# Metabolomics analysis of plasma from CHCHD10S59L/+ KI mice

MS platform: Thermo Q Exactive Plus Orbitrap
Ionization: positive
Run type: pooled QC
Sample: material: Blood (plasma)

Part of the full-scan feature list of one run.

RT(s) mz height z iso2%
83 393.241 9.3e5 - -
83 601.441 8.2e5 - -
83 564.322 8.2e5 - -
83 356.255 7.6e5 - -
83 322.239 7.5e5 - -
83 151.087 7.4e5 - -
83 106.066 7.1e5 - -
83 323.197 6.8e5 - -
83 761.552 6.5e5 - -
83 544.296 6.5e5 - -
83 69.034 6.0e5 - -
83 108.081 5.3e5 - -
83 500.306 3.1e6 1 -
83 280.228 3.0e6 1 -
83 322.202 2.5e6 - -
83 369.276 2.3e6 - -
83 307.239 1.9e6 - -
83 688.505 1.9e6 2 -
83 717.526 1.9e6 2 -
83 739.539 1.9e6 2 -
83 753.556 1.8e6 2 -
83 637.471 1.8e6 - -
83 775.569 1.8e6 2 -
83 324.238 1.7e6 - -
83 264.233 1.7e6 - -
83 383.291 1.7e6 - -
83 659.483 1.6e6 2 -
83 678.482 1.5e6 - -
83 410.268 1.4e6 - -
83 498.290 1.4e6 - -
83 69.071 1.3e6 - -
83 576.427 1.3e6 3 -
83 610.449 1.3e6 3 -
83 384.296 1.2e6 - -
83 336.254 1.2e6 - -
83 370.280 1.1e6 - -
83 769.062 1.1e6 - -
83 379.297 1.1e6 - -
83 481.365 1.1e6 - -
83 250.217 1.1e6 - -
83 595.774 1.0e6 3 -
83 110.097 1.0e6 - -
83 238.144 9.8e5 - -
83 322.250 9.4e5 - -
83 379.260 9.3e5 - -
83 601.520 9.0e5 - -
83 628.501 8.9e5 - -
83 790.575 8.6e5 - -
83 371.255 8.1e5 - -
83 557.080 8.0e5 - -
83 615.122 7.7e5 3 -
83 608.951 7.6e5 - -
83 357.276 7.4e5 - -
83 586.435 7.3e5 - -
83 221.111 7.2e5 - -
83 518.297 6.8e5 - -
83 59.037 6.6e5 - -
83 672.527 5.6e5 - -
83 599.505 2.5e6 1 -
83 295.239 2.2e6 - -
83 159.102 2.1e6 - -
83 517.332 2.0e6 - -
83 485.291 1.7e6 - -
83 189.113 1.6e6 - -
83 319.203 1.5e6 - -
83 244.155 1.5e6 - -
83 259.170 1.3e6 - -
83 248.202 1.3e6 - -
83 367.271 1.2e6 - -
83 247.206 1.1e6 - -
83 205.042 1.0e6 - -
83 337.250 1.0e6 - -
83 112.076 8.3e5 - -
83 673.500 8.2e5 - -
83 630.131 7.8e5 - -
83 157.134 7.4e5 - -
83 228.233 6.0e5 - -
83 431.170 6.0e5 - -
84 223.053 3.0e6 - -
84 276.197 2.1e6 - -
84 397.271 1.7e6 1 -
84 724.534 1.6e6 2 -
84 696.015 1.4e6 - -
84 464.350 1.2e6 - -
84 811.597 1.2e6 - -
84 225.050 1.1e6 - -
84 634.803 8.9e5 - -
84 783.078 8.7e5 - -
84 514.285 8.1e5 - -
84 494.360 8.0e5 - -
84 626.525 7.3e5 - -
84 383.255 6.6e5 - -
84 295.212 1.6e6 - -
84 292.192 1.0e6 - -
84 227.176 9.9e5 - -
84 363.206 9.2e5 - -
84 561.751 9.1e5 - -
84 815.579 2.3e6 1 -
84 310.202 1.1e6 - -
84 468.380 5.6e5 - -
